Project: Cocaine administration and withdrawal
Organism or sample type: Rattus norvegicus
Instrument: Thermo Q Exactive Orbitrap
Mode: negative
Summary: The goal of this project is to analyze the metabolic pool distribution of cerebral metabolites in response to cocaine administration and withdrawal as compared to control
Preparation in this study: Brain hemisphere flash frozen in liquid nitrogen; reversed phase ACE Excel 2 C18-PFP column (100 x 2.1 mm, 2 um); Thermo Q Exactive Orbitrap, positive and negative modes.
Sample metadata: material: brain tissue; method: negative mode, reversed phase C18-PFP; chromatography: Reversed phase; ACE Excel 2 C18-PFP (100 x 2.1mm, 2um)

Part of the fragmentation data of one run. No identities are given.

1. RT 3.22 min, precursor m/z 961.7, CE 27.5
[677.7:17]
[706.2:3]
[855.9:4]
[869.4:4]
[877.8:19]
[882.0:6]
[882.8:9]
[904.2:17]
[930.4:9]
[931.5:10]
[939.8:100]
[940.6:28]

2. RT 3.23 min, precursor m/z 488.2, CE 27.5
[376.2:9]
[406.2:10]
[408.2:100]
[409.2:21]

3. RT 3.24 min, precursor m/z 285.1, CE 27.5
[113.0:9]
[131.1:100]
[132.0:6]
[193.9:6]
[197.2:28]
[210.0:51]
[211.2:24]
[223.1:13]
[224.0:7]
[240.0:12]
[241.0:60]
[242.1:5]
[266.3:14]
[267.1:13]

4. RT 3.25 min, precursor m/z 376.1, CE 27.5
[332.1:100]
[333.2:13]

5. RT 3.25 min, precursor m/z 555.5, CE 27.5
[397.3:5]
[465.3:4]
[477.7:17]
[483.8:21]
[484.6:4]
[511.2:12]
[512.2:8]
[537.4:4]
[538.5:10]
[539.7:15]
[543.3:100]
[544.1:11]
[545.3:5]
[546.9:41]

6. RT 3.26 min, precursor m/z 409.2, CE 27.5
[329.2:100]
[330.2:19]

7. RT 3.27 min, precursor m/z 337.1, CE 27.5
[293.1:100]

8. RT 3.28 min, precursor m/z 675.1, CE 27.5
[277.1:7]
[293.2:33]
[337.1:100]
[338.2:4]

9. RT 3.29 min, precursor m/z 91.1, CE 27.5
[59.0:7]
[71.0:7]
[89.0:4]
[90.9:100]

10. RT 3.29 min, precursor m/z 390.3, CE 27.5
[243.1:6]
[249.1:9]
[301.1:6]
[303.2:23]
[330.2:7]
[331.2:5]
[346.1:14]
[347.2:4]
[372.0:100]
[373.1:20]

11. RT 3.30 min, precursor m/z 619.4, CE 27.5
[208.0:7]
[211.1:9]
[226.1:14]
[241.0:9]
[377.3:9]
[409.2:8]
[539.4:15]
[575.4:100]
[576.4:19]
[592.7:9]
[598.3:10]
[599.8:12]
[601.3:26]
[602.2:9]

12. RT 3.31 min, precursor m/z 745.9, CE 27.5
[390.1:6]
[685.5:10]
[686.5:10]
[700.9:9]
[716.5:6]
[717.5:6]
[722.5:11]
[725.7:63]
[726.9:8]
[728.2:6]
[730.2:100]
[731.1:18]
[732.5:7]
[734.6:15]

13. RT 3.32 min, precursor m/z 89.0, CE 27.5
[88.9:100]

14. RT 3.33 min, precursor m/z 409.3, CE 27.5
[263.2:3]
[281.2:6]
[282.1:11]
[329.2:100]
[330.3:18]
[365.1:5]
[391.0:3]
[392.2:4]

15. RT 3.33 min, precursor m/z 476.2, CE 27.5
[194.0:4]
[281.0:100]
[282.1:7]

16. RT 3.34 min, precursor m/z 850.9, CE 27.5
[668.6:6]
[830.0:9]
[830.8:6]
[835.9:100]
[836.6:77]

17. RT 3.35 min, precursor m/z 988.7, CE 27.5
[957.2:9]
[958.0:9]
[966.1:100]
[967.2:38]
[969.6:5]

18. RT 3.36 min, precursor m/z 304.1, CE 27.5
[99.0:4]
[260.1:100]

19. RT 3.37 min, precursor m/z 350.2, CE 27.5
[211.1:12]
[245.2:24]
[263.1:100]

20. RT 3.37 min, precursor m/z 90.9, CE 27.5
[58.9:7]
[71.0:8]
[88.9:4]
[91.0:100]

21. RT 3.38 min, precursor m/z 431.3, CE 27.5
[241.1:12]
[243.2:6]
[273.1:23]
[275.2:17]
[305.2:40]
[306.2:8]
[317.1:6]
[319.2:71]
[320.2:14]
[349.2:100]
[350.4:29]
[351.2:67]
[352.3:14]
[412.3:7]

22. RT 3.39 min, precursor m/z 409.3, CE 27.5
[329.2:100]
[330.3:20]
[391.1:4]

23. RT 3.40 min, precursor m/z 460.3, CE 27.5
[281.1:100]
[282.0:13]

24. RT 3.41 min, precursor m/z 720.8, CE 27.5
[670.1:11]
[676.3:12]
[680.0:11]
[684.0:26]
[689.9:17]
[690.8:12]
[698.8:20]
[699.8:26]
[704.8:100]
[705.6:25]
[706.4:13]
[708.6:33]
[709.6:8]
[710.5:25]

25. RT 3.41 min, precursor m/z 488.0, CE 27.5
[376.3:7]
[406.2:11]
[408.1:100]
[409.2:18]
[412.4:5]
[443.2:4]
[469.2:4]

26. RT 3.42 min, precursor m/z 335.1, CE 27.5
[96.8:100]
[205.1:17]
[290.0:9]
[291.1:15]
[307.1:5]
[317.3:8]

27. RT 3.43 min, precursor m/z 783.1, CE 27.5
[648.3:4]
[719.3:10]
[720.4:4]
[745.7:4]
[765.3:33]
[774.0:100]
[774.7:76]

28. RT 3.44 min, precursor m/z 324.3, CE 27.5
[205.1:100]
[206.2:14]
[249.0:25]
[250.0:6]
[262.1:34]
[263.2:7]
[279.1:4]
[280.1:29]
[281.3:9]
[305.1:5]
[306.1:95]
[307.3:21]

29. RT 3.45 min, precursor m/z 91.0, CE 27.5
[58.8:7]
[70.9:7]
[89.0:4]
[91.0:100]

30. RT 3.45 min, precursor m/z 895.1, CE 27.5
[787.6:4]
[835.1:5]
[841.8:5]
[849.9:14]
[850.5:16]
[856.2:25]
[862.2:7]
[865.1:85]
[866.0:8]
[871.1:90]
[871.9:12]
[877.2:11]
[880.1:100]
[880.9:7]

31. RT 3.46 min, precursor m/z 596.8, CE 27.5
[566.4:15]
[567.1:6]
[570.6:10]
[576.6:100]
[577.4:8]
[580.4:32]
[581.0:9]
[586.4:64]

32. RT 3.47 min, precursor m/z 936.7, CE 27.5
[904.2:3]
[905.9:100]
[912.9:15]
[913.7:36]
[914.7:7]
[916.8:5]
[917.6:4]
[918.3:4]
[919.0:13]
[920.0:9]
[927.5:4]

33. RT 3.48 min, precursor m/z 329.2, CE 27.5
[253.2:6]
[271.2:100]
[272.1:16]
[311.1:33]
[312.2:9]

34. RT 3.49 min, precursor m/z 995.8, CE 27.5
[732.5:6]
[942.2:5]
[951.3:3]
[955.7:7]
[964.5:13]
[965.3:8]
[968.7:6]
[969.5:7]
[973.6:19]
[974.6:5]
[976.6:3]
[977.8:100]
[978.6:51]

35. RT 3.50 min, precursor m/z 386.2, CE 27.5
[271.2:26]
[272.2:5]
[311.1:20]
[312.3:3]
[328.2:100]
[329.3:18]
[342.2:8]
[368.0:5]

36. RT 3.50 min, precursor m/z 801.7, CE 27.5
[756.3:5]
[757.3:5]
[783.4:4]
[784.2:14]
[792.5:100]
[793.1:61]
[794.1:3]

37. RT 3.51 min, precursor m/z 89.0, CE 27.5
[88.5:11]
[89.1:100]

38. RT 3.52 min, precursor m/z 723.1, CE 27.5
[667.1:3]
[689.2:4]
[697.0:8]
[703.5:13]
[707.8:100]
[711.0:3]
[712.1:7]

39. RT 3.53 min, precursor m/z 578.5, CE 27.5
[471.9:7]
[473.6:7]
[477.7:11]
[484.0:21]
[535.3:3]
[562.6:14]
[566.0:100]
[567.6:7]
[569.3:24]

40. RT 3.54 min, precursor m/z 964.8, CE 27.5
[688.9:3]
[717.0:12]
[934.3:4]
[938.0:15]
[938.9:9]
[943.7:100]
[944.3:67]
[945.6:5]
[947.0:7]
[949.8:70]
[950.8:6]
[952.0:8]
[952.9:18]
[953.8:3]

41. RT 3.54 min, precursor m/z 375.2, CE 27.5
[243.1:100]
[331.1:7]
[332.1:4]

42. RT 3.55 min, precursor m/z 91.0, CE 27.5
[59.0:5]
[70.9:6]
[89.0:4]
[90.9:100]

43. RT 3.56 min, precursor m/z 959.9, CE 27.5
[904.9:22]
[913.8:14]
[919.3:15]
[920.1:53]
[926.8:12]
[928.2:36]
[929.1:64]
[935.6:35]
[936.6:13]
[937.7:10]
[938.5:7]
[941.7:100]
[942.5:76]
[943.5:9]

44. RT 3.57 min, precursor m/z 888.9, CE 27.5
[638.3:10]
[682.3:16]
[847.6:21]
[856.5:21]
[857.7:100]
[858.6:33]
[864.9:11]
[866.2:35]
[867.1:19]
[869.7:9]
[870.4:14]
[871.0:17]
[878.3:9]
[879.5:23]

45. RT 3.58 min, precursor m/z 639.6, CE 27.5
[603.8:3]
[604.7:8]
[605.4:5]
[608.9:20]
[609.9:7]
[613.1:4]
[614.8:43]
[615.5:19]
[618.9:84]
[619.8:11]
[623.4:20]
[624.2:15]
[625.0:100]
[629.7:5]

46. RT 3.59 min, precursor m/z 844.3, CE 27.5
[732.9:79]
[733.5:100]
[734.3:6]
[783.3:4]
[825.2:7]
[834.1:6]
[836.1:4]

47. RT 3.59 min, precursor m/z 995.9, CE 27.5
[883.7:7]
[906.5:9]
[915.3:13]
[927.7:5]
[936.5:7]
[942.4:12]
[951.5:6]
[964.3:24]
[965.1:25]
[969.2:6]
[973.2:13]
[974.8:7]
[977.7:100]
[978.7:64]

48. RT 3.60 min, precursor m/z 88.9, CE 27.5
[88.0:6]
[88.9:100]

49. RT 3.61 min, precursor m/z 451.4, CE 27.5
[225.2:100]
[226.1:12]
[333.2:3]
[367.3:15]
[433.3:52]
[434.4:16]

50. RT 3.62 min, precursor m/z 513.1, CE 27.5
[432.3:3]
[451.4:100]
[468.2:8]
[494.2:13]
[495.3:7]
[496.5:3]

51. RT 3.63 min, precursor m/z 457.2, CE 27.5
[311.2:5]
[313.1:15]
[314.2:4]
[343.2:17]
[345.1:94]
[346.1:20]
[375.2:45]
[376.3:16]
[377.2:100]
[378.2:23]

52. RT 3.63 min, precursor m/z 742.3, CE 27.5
[581.5:16]
[679.9:9]
[686.2:17]
[712.0:47]
[717.5:17]
[718.7:9]
[721.1:12]
[722.6:49]
[723.3:13]
[726.1:40]
[727.9:43]
[729.0:35]
[729.9:11]
[731.5:100]

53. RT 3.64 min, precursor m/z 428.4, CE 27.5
[153.1:7]
[227.1:14]
[309.1:4]
[335.1:18]
[336.1:5]
[353.2:46]
[354.3:17]
[366.3:8]
[384.2:19]
[385.2:5]
[410.2:100]
[411.3:17]

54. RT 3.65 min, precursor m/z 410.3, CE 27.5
[127.9:27]
[219.2:10]
[263.1:56]
[264.1:11]
[281.1:53]
[282.2:5]
[331.4:36]
[348.2:8]
[366.2:3]
[392.2:100]
[393.3:17]

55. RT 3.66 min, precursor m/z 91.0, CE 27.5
[59.0:6]
[71.0:9]
[89.0:4]
[91.0:100]

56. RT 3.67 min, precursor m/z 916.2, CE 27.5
[897.8:8]
[906.7:100]
[907.7:17]

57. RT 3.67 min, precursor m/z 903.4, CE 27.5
[397.2:20]
[448.2:22]
[505.2:44]
[562.3:45]
[567.3:26]
[619.4:46]
[641.4:19]
[732.4:29]
[733.4:20]
[754.3:56]
[755.4:22]
[789.4:21]
[885.4:100]
[886.5:59]

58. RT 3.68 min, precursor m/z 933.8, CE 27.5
[591.4:11]
[646.1:9]
[674.6:9]
[681.6:47]
[682.5:9]
[700.6:11]
[709.8:100]
[710.6:61]
[758.4:9]
[759.5:11]
[768.0:7]
[833.7:14]
[902.6:11]
[924.7:13]

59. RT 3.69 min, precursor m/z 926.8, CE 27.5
[798.0:5]
[814.3:5]
[829.7:4]
[833.7:4]
[853.5:5]
[907.2:8]
[908.3:5]
[909.4:10]
[911.8:13]
[912.6:3]
[917.7:100]
[918.6:16]

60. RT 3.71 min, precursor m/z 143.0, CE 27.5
[99.0:1]
[124.8:2]
[143.0:100]

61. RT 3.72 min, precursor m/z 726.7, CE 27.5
[695.8:10]
[696.5:13]
[706.8:25]
[707.7:5]
[708.6:6]
[711.1:100]
[711.8:28]
[713.4:5]
[715.8:6]
[717.0:3]

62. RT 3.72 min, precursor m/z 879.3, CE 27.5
[482.2:14]
[627.1:22]
[638.4:11]
[654.7:11]
[655.6:92]
[656.7:11]
[682.3:16]
[713.2:15]
[849.4:100]
[856.5:12]
[858.5:18]
[861.3:11]
[862.5:23]
[870.2:21]

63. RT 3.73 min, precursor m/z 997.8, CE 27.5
[710.1:9]
[719.3:10]
[738.5:9]
[745.6:36]
[764.8:11]
[765.6:8]
[774.2:100]
[775.0:21]
[822.6:11]
[831.7:9]
[898.1:8]
[979.7:8]
[988.3:11]
[989.2:6]

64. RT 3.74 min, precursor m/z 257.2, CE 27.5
[195.1:49]
[196.3:5]
[239.1:100]
[240.1:14]

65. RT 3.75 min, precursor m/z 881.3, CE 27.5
[655.8:38]
[656.6:10]
[682.3:24]
[683.4:7]
[849.7:100]
[850.5:31]
[851.1:14]
[856.7:8]
[858.3:14]
[859.1:12]
[862.6:30]
[863.6:7]
[870.6:29]
[871.6:57]

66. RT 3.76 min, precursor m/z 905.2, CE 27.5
[646.1:22]
[681.5:61]
[682.1:52]
[701.3:13]
[709.0:24]
[709.9:100]
[710.6:76]
[767.4:14]
[794.5:21]
[805.1:22]
[812.4:13]
[881.5:23]
[888.1:16]
[896.3:20]

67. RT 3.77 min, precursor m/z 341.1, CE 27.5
[179.1:8]
[223.1:40]
[297.2:100]

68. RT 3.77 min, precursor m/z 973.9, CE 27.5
[714.5:28]
[728.4:11]
[743.1:20]
[750.1:90]
[769.7:11]
[777.5:12]
[778.6:100]
[779.5:20]
[827.2:10]
[836.1:13]
[873.8:18]
[942.7:8]
[955.8:9]
[964.7:8]

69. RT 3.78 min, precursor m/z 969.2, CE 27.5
[710.1:28]
[719.5:13]
[736.7:9]
[738.7:17]
[745.6:100]
[746.5:11]
[765.1:13]
[773.1:18]
[774.0:71]
[774.7:55]
[822.8:16]
[869.1:20]
[951.1:10]
[960.3:10]

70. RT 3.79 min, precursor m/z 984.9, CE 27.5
[726.0:18]
[728.5:10]
[750.4:11]
[754.0:19]
[761.1:87]
[762.0:16]
[788.8:27]
[789.7:100]
[790.6:19]
[838.4:11]
[847.2:57]
[848.1:20]
[884.6:12]
[975.9:9]

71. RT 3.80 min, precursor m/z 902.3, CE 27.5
[847.1:5]
[856.0:12]
[856.9:5]
[865.2:33]
[866.1:13]
[871.3:16]
[872.2:11]
[878.3:9]
[879.0:5]
[880.2:100]
[881.2:27]
[887.0:37]
[887.7:22]
[888.4:7]

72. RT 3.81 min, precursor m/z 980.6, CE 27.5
[721.2:21]
[741.2:13]
[743.3:8]
[749.6:17]
[756.6:74]
[757.4:14]
[784.1:19]
[785.1:100]
[786.0:20]
[833.7:9]
[842.7:30]
[843.7:12]
[879.9:8]
[880.7:8]

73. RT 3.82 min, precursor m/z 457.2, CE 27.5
[311.1:6]
[313.0:19]
[314.1:4]
[343.2:21]
[345.1:100]
[346.1:19]
[375.2:56]
[376.4:20]
[377.2:90]
[378.1:18]

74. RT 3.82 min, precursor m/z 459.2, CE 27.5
[311.3:5]
[312.3:6]
[313.3:8]
[314.2:18]
[343.2:7]
[344.2:20]
[345.3:38]
[346.2:98]
[347.2:13]
[375.4:19]
[376.2:57]
[377.2:34]
[378.2:100]
[379.2:14]

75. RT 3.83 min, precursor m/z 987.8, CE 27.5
[728.7:25]
[729.5:9]
[756.3:11]
[757.1:23]
[764.2:80]
[765.2:16]
[791.4:6]
[792.7:100]
[793.7:17]
[841.1:8]
[849.9:6]
[850.7:13]
[887.7:18]
[969.8:10]

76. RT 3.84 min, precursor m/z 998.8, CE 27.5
[739.6:25]
[756.5:12]
[768.2:34]
[775.1:94]
[776.0:27]
[778.3:21]
[803.3:100]
[804.1:77]
[861.2:47]
[861.9:13]
[899.2:9]
[968.9:11]
[978.1:40]
[989.8:11]

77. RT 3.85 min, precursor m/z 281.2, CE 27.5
[219.2:6]
[224.1:100]
[225.1:10]
[263.2:10]

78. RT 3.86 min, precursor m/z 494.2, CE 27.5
[157.9:4]
[211.1:4]
[245.1:9]
[248.0:14]
[332.1:86]
[404.2:100]
[446.1:25]
[449.1:3]
[450.2:3]
[476.2:6]

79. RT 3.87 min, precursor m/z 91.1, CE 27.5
[59.0:5]
[71.0:6]
[89.0:4]
[90.9:100]

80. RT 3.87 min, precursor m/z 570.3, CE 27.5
[376.1:35]
[377.2:10]
[388.3:4]
[390.2:3]
[408.1:100]
[409.2:23]
[432.1:3]
[538.3:7]

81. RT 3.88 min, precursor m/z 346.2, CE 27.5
[161.9:100]

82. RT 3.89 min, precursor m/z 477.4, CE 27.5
[233.1:4]
[391.3:100]
[392.3:20]
[415.3:73]
[416.4:18]
[459.4:53]
[460.4:10]

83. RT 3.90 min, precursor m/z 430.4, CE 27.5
[355.4:4]
[368.3:43]
[369.7:22]
[370.3:100]
[371.3:29]
[385.1:5]
[386.4:3]
[394.3:3]
[411.1:3]
[412.3:45]
[413.3:21]

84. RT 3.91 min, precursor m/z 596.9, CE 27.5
[423.4:11]
[563.5:7]
[573.9:6]
[577.6:6]
[578.3:16]
[579.1:4]
[580.4:6]
[581.2:9]
[584.8:21]
[585.8:100]
[586.7:7]

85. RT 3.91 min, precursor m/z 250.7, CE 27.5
[78.8:14]
[96.9:100]
[206.0:4]
[207.0:4]
[233.0:5]
[235.2:6]

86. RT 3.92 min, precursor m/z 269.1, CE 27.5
[225.0:100]

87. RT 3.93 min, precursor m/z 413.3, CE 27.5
[128.0:13]
[333.2:34]
[337.2:18]
[338.0:40]
[340.1:14]
[355.1:100]
[366.9:23]
[368.0:40]
[369.0:48]
[381.3:16]
[394.6:61]
[395.4:33]
[396.3:37]
[397.1:26]

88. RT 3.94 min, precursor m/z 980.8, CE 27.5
[721.5:17]
[722.2:12]
[742.6:10]
[750.1:17]
[757.2:81]
[758.2:13]
[784.7:13]
[785.7:100]
[786.6:21]
[834.1:12]
[880.5:8]
[881.2:10]
[903.2:8]
[962.8:13]

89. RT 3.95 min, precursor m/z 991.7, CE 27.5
[732.5:12]
[760.7:10]
[761.5:10]
[764.3:14]
[768.2:90]
[769.1:24]
[795.7:25]
[796.6:100]
[797.5:12]
[844.8:8]
[845.6:9]
[854.1:35]
[854.9:13]
[891.6:9]

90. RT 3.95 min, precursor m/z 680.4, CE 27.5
[623.0:4]
[661.2:3]
[662.1:8]
[664.2:4]
[669.0:69]
[669.6:100]

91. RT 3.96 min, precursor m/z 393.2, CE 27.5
[195.0:3]
[313.2:100]
[314.3:19]
[348.2:10]
[349.2:4]
[350.2:8]
[375.1:3]
